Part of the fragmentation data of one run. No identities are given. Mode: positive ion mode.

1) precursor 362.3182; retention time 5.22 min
95.0866	55
105.0330	340
120.0664	74
123.0418	55
141.0878	55
163.0743	950
164.0807	223
165.0775	112
165.0980	55
171.1038	59
230.1048	88
247.1097	69
249.1472	59
262.2648	57
268.1574	67
268.9980	57
269.0926	57
269.1644	74
279.2606	126
284.1431	59
308.2931	185
326.3047	135
327.3047	81
330.2252	57
338.1629	62
342.2991	128
344.3168	1000
345.3159	238

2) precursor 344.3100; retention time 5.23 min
105.0336	84
106.0365	30
121.1001	21
163.0748	301
164.0794	46
225.2209	63
242.2463	45
276.2676	45
278.2840	117
279.2875	25
291.2678	58
292.2715	21
296.2896	32
306.2746	42
308.2939	1000
309.2953	270
310.2952	36
326.3044	135
327.3059	34
344.3142	25

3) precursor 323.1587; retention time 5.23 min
105.0687	122
115.0538	139
128.0591	82
133.0652	229
141.0901	53
147.0787	97
151.0754	145
152.0783	54
157.0992	82
159.0791	54
161.0584	127
175.0739	53
176.0811	183
177.0892	60
185.0945	78
188.0824	56
202.0938	74
229.1189	96
230.1308	94
241.0836	55
251.1042	60
259.1665	163
260.1721	83
285.2755	67
308.2971	84
321.1104	265
321.2017	116
323.1635	1000

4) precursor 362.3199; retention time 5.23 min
105.0317	350
135.1158	71
141.1090	63
148.1136	58
149.1316	61
150.9996	71
153.0989	63
163.0752	1000
164.0795	160
165.0826	99
191.1120	74
219.2080	58
223.1078	69
236.1028	74
248.1265	69
273.1355	69
308.2897	74
310.1034	63
321.1158	61
323.1732	63
324.2933	81
325.1866	71
326.2967	89
334.1895	63
342.2997	178
343.3010	94
344.3159	300
345.3202	84

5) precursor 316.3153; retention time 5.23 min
105.0326	303
119.0833	65
121.1033	55
137.1287	74
140.0765	53
143.1069	53
149.0581	1000
150.0617	104
155.1418	53
163.0738	483
169.1252	53
172.0726	60
177.0908	134
185.1147	67
189.1160	53
191.1065	62
192.0890	69
195.1351	58
209.1563	85
243.2060	60
261.2249	85
263.2064	83
275.1949	72
279.2315	219
280.2285	69
281.2098	256
282.2154	125
299.2453	67

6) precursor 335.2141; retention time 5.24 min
97.0604	55
105.0334	116
105.0676	46
106.0378	59
127.1129	44
133.0856	46
149.0593	146
150.0618	46
151.0930	48
155.1096	46
161.0889	50
171.0986	46
177.1216	48
182.1148	46
188.1525	52
201.0078	46
203.1104	48
219.9652	59
220.1008	44
235.0957	52
244.2117	50
286.1104	48
291.1949	65
295.1119	48
295.1905	50
299.1799	50
333.1983	81
335.2188	1000

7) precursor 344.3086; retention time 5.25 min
105.0321	352
105.0696	30
106.0362	48
109.1019	32
111.1186	41
149.1001	40
163.0747	1000
164.0777	108
212.2004	28
215.1239	54
225.2190	63
237.2213	41
242.2498	36
249.1507	35
249.2208	42
261.0043	27
278.2817	119
279.2849	31
290.2861	36
296.1512	31
299.1629	31
308.2939	699
309.2961	222
310.2938	42
326.3037	123
327.3051	36
328.6520	29
335.1790	27

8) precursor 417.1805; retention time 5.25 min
107.0495	148
107.0845	148
109.0957	155
111.0438	155
119.0837	1000
121.0673	148
135.0788	394
155.1022	161
163.1140	155
173.1226	174
179.1037	155
183.1358	168
193.1182	168
194.1668	148
203.1048	161
207.0766	181
223.1316	161
223.1689	148
256.1768	161
266.1688	155
295.2009	161
337.8889	194
340.6610	187
399.2053	161
400.1712	161
401.2129	155
415.2128	200
415.2804	219

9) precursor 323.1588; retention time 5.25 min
95.0864	61
107.0845	49
108.0516	49
109.1019	59
127.1107	49
132.9596	51
143.1022	51
151.0734	70
161.0537	49
173.1305	49
176.0822	137
185.0886	49
190.1239	57
193.0409	51
201.1319	59
207.1109	51
208.0849	49
245.0732	53
259.1095	51
285.2755	143
289.1451	53
289.1749	72
289.2193	53
296.1684	80
307.1892	80
321.1078	1000
321.1634	53
321.2027	257

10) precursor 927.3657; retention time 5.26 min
117.0717	248
131.0841	248
167.0298	238
179.0844	352
196.1171	248
197.1368	238
199.1462	381
213.1253	324
229.1198	333
237.0784	248
237.1335	267
247.1505	438
247.9293	324
249.1705	257
271.1731	276
297.1614	257
365.2148	362
387.2051	257
507.2441	305
551.3038	324
565.9599	276
593.2843	257
600.3171	248
687.3041	381
923.0225	1000
924.0207	419
924.4285	305
925.0110	505

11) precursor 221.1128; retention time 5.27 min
105.0338	1000
106.0364	95
107.0824	56
123.0816	61
135.0423	51
135.1163	51
151.1096	66
163.0749	570
164.0762	141
164.9856	49
171.0128	64
172.1117	56
177.1269	56
184.1030	66
197.1060	54
205.1582	33
209.1185	56

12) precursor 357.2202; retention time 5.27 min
105.0310	510
111.0794	104
117.0003	92
121.0301	104
127.0726	88
127.1087	241
155.1022	137
157.0862	96
158.0876	88
163.0739	1000
165.0854	92
167.0734	96
179.0681	100
186.0992	92
192.1083	108
213.1155	197
215.1326	112
221.1462	104
239.0815	96
240.1117	100
250.0908	104
255.1340	96
318.1479	92
323.2213	116
333.0166	92
341.2056	165
342.3215	92
355.2917	100

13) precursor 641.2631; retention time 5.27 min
105.0719	609
107.0862	587
128.0618	804
133.1000	782
136.0817	543
143.0838	978
147.0823	565
157.1008	696
158.1126	956
185.1330	718
199.1451	935
200.1508	609
227.1241	782
263.1284	565
264.1291	587
319.1771	587
320.1753	565
322.1784	652
329.1761	543
362.2160	630
396.6749	609
453.2391	718
525.2349	696
582.2570	1000
600.2682	565
638.3146	761
639.3067	847
639.3581	630

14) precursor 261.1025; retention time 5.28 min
137.0948	847
145.0231	500
164.0752	630
179.1777	370
191.0516	478
200.1687	413
207.1352	370
209.1521	847
213.0933	456
218.0731	304
225.1467	435
225.1877	978
227.1604	935
229.0716	413
243.1975	1000
259.1350	522
259.2470	435
259.2726	413

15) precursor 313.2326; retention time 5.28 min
105.0332	316
105.0688	78
109.0968	123
127.1129	148
137.0983	75
149.0591	1000
150.0595	87
155.1074	78
163.0733	117
173.1164	78
181.1181	75
198.1178	75
209.1530	75
233.1944	81
234.1030	87
235.0805	81
249.2222	120
257.1067	84
258.2013	78
274.1649	78
277.2147	304
286.1474	78
293.2131	133
294.2121	126
295.2231	431
296.2277	148
311.1839	84
311.2493	102

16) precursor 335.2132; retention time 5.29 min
97.0996	157
105.0334	260
110.9516	165
116.0539	165
127.0098	173
128.0584	157
137.0994	157
142.0790	157
149.0590	315
150.0632	630
151.0736	197
151.0974	165
179.1382	173
193.1292	157
195.0959	165
200.1040	173
207.1452	173
217.0645	189
217.9969	157
222.1022	181
253.1373	189
286.1709	181
291.1159	157
291.1960	260
294.2383	291
316.1439	189
317.1911	205
333.2015	1000

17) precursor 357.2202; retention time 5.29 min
99.0765	69
105.0326	249
109.0624	81
115.9489	69
123.0374	78
123.1156	78
127.1062	65
128.1146	65
133.0948	69
137.0948	97
163.0739	1000
167.0700	84
207.0679	75
223.1316	72
229.1227	65
245.1559	69
255.0165	78
279.2281	65
301.2054	65
317.1699	65
323.1677	72
323.2749	72
334.6549	81
337.2371	72
342.2186	75
350.1903	69
355.2847	196
357.2233	196

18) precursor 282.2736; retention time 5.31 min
97.0643	45
108.0805	55
133.0949	53
137.1018	57
141.0666	53
149.1345	45
151.1477	62
163.0750	55
176.1124	55
182.1229	69
191.0956	62
195.0293	65
208.1422	53
211.0782	57
219.2140	50
223.1554	50
223.2148	48
249.1819	77
252.2661	112
253.1532	60
253.2723	93
261.2035	53
263.1986	45
264.2705	79
265.2525	74
267.1947	57
271.1219	53
282.2772	1000

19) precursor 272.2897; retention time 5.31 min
125.0947	59
141.0902	62
151.1585	64
161.0638	49
169.1486	57
173.0991	59
175.1164	52
188.0571	59
188.0844	57
189.1163	54
208.0964	64
212.1049	64
217.1876	67
226.0964	67
230.0657	49
233.0669	52
235.1781	57
237.1782	162
241.0870	75
272.2932	1000

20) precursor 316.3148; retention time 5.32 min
105.0340	178
106.0860	189
129.0864	52
133.1023	51
142.1288	43
143.0737	56
149.0592	1000
150.0627	127
157.0046	52
161.1276	45
165.1644	49
167.0734	52
177.0956	45
179.1496	47
181.1619	47
189.1164	43
194.1308	47
201.1600	47
203.0679	49
229.0746	66
253.1373	49
255.1912	43
277.2151	43
279.2306	97
281.2084	64
297.2094	45
302.1378	49
314.3132	54

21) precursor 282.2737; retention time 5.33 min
91.0511	411
97.0604	447
107.0865	447
112.0475	393
121.0979	447
139.1111	393
141.1256	375
147.0775	375
147.1136	661
150.1360	393
163.0733	429
177.1666	375
183.0282	357
189.1164	464
195.9160	357
197.1563	482
207.1738	679
211.0868	447
211.2053	357
225.0751	429
234.2187	411
238.0712	518
252.2664	464
259.1382	357
263.2003	929
264.2100	464
264.2675	1000
265.1394	357

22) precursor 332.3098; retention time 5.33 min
105.0324	262
106.0358	56
115.0762	39
116.0710	36
119.8997	33
141.1279	41
143.0903	46
149.0592	1000
150.0615	122
151.0653	40
151.1124	33
154.1356	34
155.1429	34
181.1396	34
181.1984	40
182.1229	33
189.1656	34
190.0801	40
193.1597	53
199.0732	36
251.1106	36
270.2909	40
277.2165	79
278.2170	46
292.1311	34
296.2932	40
297.2368	41
321.1658	37

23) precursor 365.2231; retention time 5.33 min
93.0693	131
105.0338	162
105.0655	131
109.0977	125
126.0929	131
151.1096	131
155.0997	306
163.0759	156
179.1010	131
189.1629	137
191.1478	125
195.1376	144
207.1023	137
233.1610	131
235.1293	144
243.0927	269
246.2043	137
253.2006	125
262.1329	137
275.2095	131
279.7167	188
281.1583	144
315.2220	125
318.1798	162
331.2666	150
349.1903	188
363.2128	300
365.2277	1000

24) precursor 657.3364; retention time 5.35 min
97.1035	99
105.0378	92
133.1002	127
149.0590	102
153.1301	88
197.0306	88
227.1263	123
233.1761	88
238.8847	92
306.1250	106
327.1398	88
337.1041	602
338.1076	1000
339.1096	747
340.1147	595
341.1821	158
342.7042	102
415.2335	127
443.2799	99
469.2457	148
497.2229	92
502.2541	92
579.3571	99
623.3788	137
637.3790	92
640.3583	116
654.3964	116
655.3449	95

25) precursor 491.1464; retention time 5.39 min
105.0335	138
149.0593	140
249.0414	35
267.0534	40
334.0961	1000
335.0977	99
371.0789	72
389.0884	28
475.1065	141
476.1089	39

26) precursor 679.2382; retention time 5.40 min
95.0844	25
105.0329	39
108.0867	27
109.1009	44
114.1045	22
121.1044	25
145.0184	25
149.1340	23
153.0563	22
187.1122	22
243.1023	22
263.0753	23
337.1024	551
337.1984	38
338.1078	105
339.1149	24
365.1353	1000
365.1922	23
365.2305	81
366.1371	199
367.1440	43
381.1027	23
409.2863	23
456.0327	24
484.2177	29
493.2970	25
501.2298	25
501.7062	24

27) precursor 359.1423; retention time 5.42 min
105.0328	487
105.0707	44
106.0367	71
121.0585	39
136.0840	37
141.0547	46
141.1704	41
149.0594	961
150.0620	138
163.0741	1000
164.0767	114
169.0891	37
205.1328	37
209.1549	78
248.1391	44
251.1894	42
255.0610	44
264.0290	41
274.2242	41
278.1759	41
300.1747	39
303.1073	46
321.1314	42
323.2454	39
325.2345	71
340.3271	39
343.2123	39
357.2072	59

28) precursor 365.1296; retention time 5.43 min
106.0337	18
112.0833	18
125.0947	18
138.0976	19
143.0832	21
145.0974	18
153.0219	20
161.0940	22
204.0919	20
218.2025	21
227.1259	20
232.0997	19
233.0153	22
239.0907	22
242.1624	24
243.0977	22
267.1608	21
267.1979	25
267.2694	20
281.1616	19
285.1024	19
292.1923	18
317.1699	37
335.1643	25
339.2094	19
341.0926	22
363.2170	31
365.1350	1000

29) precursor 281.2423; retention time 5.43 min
95.0847	904
107.0859	506
109.0986	1000
121.1008	446
125.0991	506
125.1335	542
133.0990	675
135.1174	639
137.0946	759
137.1287	422
165.1241	578
167.1428	362
175.1437	398
179.1090	349
179.1781	398
181.1571	458
189.1612	434
207.1738	434
219.2110	410
221.2235	482
231.1253	349
243.1751	410
245.2241	771
247.1301	410
247.2337	410
263.2373	663
277.0860	530
281.2440	795

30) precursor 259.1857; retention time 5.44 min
100.0872	230
103.0708	204
106.0746	195
107.0804	212
109.1019	283
122.0998	195
123.0132	212
123.0441	195
125.0941	1000
126.0987	195
137.0901	195
143.1066	248
145.1245	265
149.0928	204
152.0544	230
153.0883	345
163.0722	407
164.0736	310
171.1010	451
185.1268	204
189.1104	637
205.1072	274
207.1378	204
207.1738	195
209.0582	212
225.1813	487
235.0805	230
241.1857	363

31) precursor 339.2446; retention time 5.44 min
105.0323	22
111.0794	28
275.1682	35
337.1031	1000
337.1956	51

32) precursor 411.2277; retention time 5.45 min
105.0678	479
108.0929	521
111.0836	521
127.0748	479
133.0971	521
144.9513	521
153.0932	667
155.1071	562
157.0918	625
158.9938	583
165.1276	479
211.0952	708
219.2110	562
224.1662	479
237.1451	688
246.0483	542
256.0717	521
278.6901	562
291.1939	521
303.6971	500
316.1474	521
371.1798	625
379.2512	646
379.2852	1000
391.2107	500
395.3692	521
396.3661	500
408.2854	562

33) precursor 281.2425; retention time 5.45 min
95.0835	543
109.1007	568
111.0791	580
111.1165	988
113.0966	531
123.1159	444
133.0996	407
137.1341	741
139.1134	519
141.0901	580
147.0799	580
147.1171	642
149.1324	494
153.1277	593
155.1443	556
165.1235	531
169.1227	494
185.1539	420
190.1596	519
193.1624	556
203.1756	494
237.1855	494
245.2269	963
263.2009	543
263.2345	1000
265.2141	432
279.2316	407
281.2437	580

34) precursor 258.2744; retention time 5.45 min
93.0713	20
103.0714	16
105.0343	23
107.0866	16
108.0888	18
109.1030	23
125.0951	49
126.0951	13
143.1039	23
145.0998	15
153.0899	41
163.0736	60
164.0811	28
171.1015	67
172.1013	15
189.1107	61
190.1075	15
191.0819	17
192.0891	22
192.9994	18
223.0603	14
225.1479	15
225.1871	58
237.2236	15
240.2703	38
241.1780	23
256.2245	19
258.2777	1000

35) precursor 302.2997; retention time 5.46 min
95.0866	36
109.0994	53
123.0781	38
128.1169	38
134.1060	34
140.1118	34
183.1030	77
184.1030	36
189.1164	47
193.1237	39
195.0460	47
200.1293	44
208.2168	34
216.1370	47
218.0175	34
251.2020	39
254.2837	184
258.1087	34
265.2451	55
266.2848	131
267.1938	34
273.1881	47
283.2558	38
284.2935	1000
285.1427	44
285.2123	34
285.2969	205
286.3036	41

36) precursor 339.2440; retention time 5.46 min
123.1169	21
163.0759	55
170.0470	21
237.1120	28
303.1616	23
320.1660	21
337.0320	27
337.1035	1000
337.1893	29
337.2325	45

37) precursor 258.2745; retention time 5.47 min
98.9815	14
105.0348	24
125.0569	15
125.0970	26
129.0999	16
131.1082	14
133.1053	16
143.1070	14
149.1195	15
153.0170	14
163.0750	71
163.1013	15
164.0780	26
171.0978	58
179.1782	14
183.1762	18
189.1137	36
200.0871	18
200.1659	14
223.1296	30
225.1787	47
236.0784	14
237.2161	16
240.2645	21
241.1240	16
243.2108	21
256.2977	16
258.2781	1000

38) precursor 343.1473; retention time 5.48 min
91.0523	59
105.0328	674
106.0343	123
107.0886	61
117.0563	70
135.1126	131
142.9548	67
149.0564	59
149.0831	64
156.0271	59
163.0752	1000
164.0781	86
180.0842	67
183.1358	59
217.1433	67
227.0570	59
231.1073	61
241.1271	67
244.1310	59
246.0858	75
253.2227	80
255.2357	96
268.1282	64
285.1394	70
324.1982	61
327.0624	67
327.2494	80
343.1482	112

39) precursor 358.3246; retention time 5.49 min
105.0332	239
106.0369	54
107.0742	29
109.0603	26
119.0901	37
123.0837	32
136.0770	28
147.0846	30
149.0539	42
163.0742	1000
163.1099	28
164.0765	51
209.1461	32
217.1553	30
256.2625	29
292.2995	53
303.2342	40
305.2421	31
319.6852	33
321.2405	32
322.3100	253
323.3123	48
324.3302	36
325.2391	42
327.2081	29
337.1764	30
340.3181	54
358.3291	53

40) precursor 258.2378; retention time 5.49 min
109.0645	221
109.0998	176
117.0901	184
119.0804	169
131.1045	154
139.0590	162
143.0808	154
151.1462	176
153.1301	184
157.0868	154
161.0813	147
163.0743	426
183.1734	147
185.1294	154
190.0252	169
197.1925	162
206.1648	279
209.1185	154
225.1444	169
240.2297	742
240.2682	265
241.1424	169
241.2328	397
243.1379	147
243.2154	169
249.1924	154
256.2753	147
258.2415	1000

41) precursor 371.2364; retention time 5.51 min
97.1009	360
125.0956	701
126.0980	135
127.1113	1000
128.1101	90
143.1064	116
149.0614	106
153.0898	196
155.1071	106
161.1344	100
163.7977	80
171.1013	765
172.1026	186
183.0954	103
189.1104	650
190.1140	141
194.0365	80
201.1442	87
207.1395	112
216.1136	84
227.1259	350
228.1340	125
240.0601	87
245.1461	106
268.2615	125
273.2209	87
303.1893	84
338.2433	109

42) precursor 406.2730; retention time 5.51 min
105.0696	26
111.0752	28
127.1085	44
135.0816	38
143.1093	26
153.0883	29
182.9825	28
184.1030	29
189.1107	40
201.1481	267
202.1491	26
217.1494	31
219.1701	26
227.1263	451
228.1299	138
245.1380	263
246.1381	34
252.1324	28
291.1702	34
343.1792	32
345.8176	28
351.6577	30
371.1703	34
371.2418	1000
372.2439	226
373.2451	60
390.2625	28
398.7168	29

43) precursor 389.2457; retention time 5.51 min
107.0886	101
118.0737	59
122.1064	56
125.0591	56
125.0938	80
127.1106	211
149.0240	115
171.1005	143
189.1091	103
201.1475	608
202.1510	89
215.0918	61
217.1289	59
217.1641	96
227.1265	467
228.1331	244
229.1286	85
245.1353	354
246.1425	108
262.1103	66
310.1945	68
319.1096	68
351.2984	63
371.2419	1000
372.2460	354
373.2467	82
387.1776	87
387.2676	73

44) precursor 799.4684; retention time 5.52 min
99.0428	96
107.0845	118
109.0998	89
121.1028	96
125.0984	100
138.0742	89
149.1025	107
165.1337	86
179.1090	86
198.1485	86
203.0820	104
205.1299	96
209.0668	86
211.0695	118
229.1438	89
243.0945	93
244.1372	86
367.1327	86
367.2126	86
406.2832	125
411.2328	1000
412.2328	179
429.6608	93
470.4702	114
521.2194	96
548.3806	104
682.4995	93
797.4099	179

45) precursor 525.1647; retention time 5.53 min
125.0973	57
133.1040	36
141.1152	42
147.1170	47
209.1579	61
227.1588	82
245.0793	57
249.1798	57
261.1028	40
283.1453	46
289.1788	55
295.1939	50
297.1966	40
325.1543	38
329.6799	36
341.2336	37
343.2454	41
360.2763	70
361.2720	42
399.2210	41
427.2137	46
489.3608	50
493.2788	41
505.3519	36
509.3094	42
523.2840	76
523.3537	71
525.1713	1000

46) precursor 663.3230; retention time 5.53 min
125.0953	91
139.0360	41
165.0417	42
215.0335	50
227.1267	75
249.1082	162
265.1511	55
269.1154	42
283.1486	47
289.1551	44
336.2229	44
337.1046	282
349.1938	128
350.2008	45
351.2047	42
378.2108	44
398.2290	57
408.2411	42
416.2387	49
417.2523	49
455.2539	45
467.3101	58
519.3599	44
539.3255	47
625.3511	73
659.3880	44
661.4072	57
663.3328	1000

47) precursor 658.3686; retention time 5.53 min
95.0844	90
97.1012	163
97.9713	96
107.0865	236
125.0955	250
149.0969	124
157.1042	87
163.1102	93
171.1008	84
189.1136	177
227.1266	936
283.1535	107
295.2249	107
397.2227	334
398.2217	146
399.2342	112
415.2290	427
416.2341	208
451.3192	115
453.2460	632
454.2528	256
465.2696	90
471.2636	98
623.3409	1000
624.3467	202
625.3451	98
641.3521	295
642.3502	84

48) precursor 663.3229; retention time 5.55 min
105.0689	282
149.0604	419
163.1153	403
227.1264	443
245.1434	331
249.1065	468
294.2158	234
299.1557	226
337.1011	694
345.1617	242
347.2164	250
349.1964	1000
350.1936	250
365.1312	411
366.1350	355
399.2281	339
407.2333	234
425.2582	492
454.2491	250
455.2625	298
621.3694	339
624.3552	315
625.3441	226
626.3799	258
643.3793	347
644.4435	258
661.3652	266
661.4196	508

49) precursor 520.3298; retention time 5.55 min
105.0322	75
124.9994	326
134.0667	57
145.1021	59
149.0609	155
163.0740	235
184.0724	1000
185.0739	132
193.0844	105
197.1171	68
221.1165	102
223.1463	59
239.1275	84
245.1373	59
257.1161	61
261.1069	89
293.1048	87
311.2351	68
337.1223	59
378.7000	64
383.2986	64
483.3222	132
501.3199	71
501.3542	75
502.3235	75
517.3080	146
518.3215	68
520.3369	861

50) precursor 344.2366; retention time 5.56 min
105.0324	371
106.0343	85
110.0612	52
118.0477	52
133.0581	52
145.0853	63
156.1115	50
156.9796	52
159.0690	55
161.1242	55
163.0754	1000
163.1193	59
163.1525	50
164.0756	57
173.1172	55
177.0686	57
191.1834	52
193.1217	190
209.1932	52
215.1325	63
237.1792	50
279.2777	59
283.1585	52
289.1766	70
291.1565	55
291.1919	120
291.2678	74
292.1989	50

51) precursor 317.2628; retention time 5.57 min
97.0995	77
105.0326	343
109.0996	73
111.1155	83
113.1021	57
121.0995	128
123.1152	112
125.1330	81
127.1092	72
133.1000	178
137.1286	57
141.1251	119
149.0590	1000
150.0634	62
151.0641	90
151.1118	121
155.1408	158
163.1445	55
179.1434	116
179.1802	108
235.2409	94
245.2274	119
253.2530	182
263.2352	145
279.1895	66
281.2475	99
299.2586	138
300.2227	79

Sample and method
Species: Homo sapiens
Instrument: maXis
Preparation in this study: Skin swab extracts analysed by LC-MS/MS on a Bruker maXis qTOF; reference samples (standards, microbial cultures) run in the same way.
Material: skin swab
Data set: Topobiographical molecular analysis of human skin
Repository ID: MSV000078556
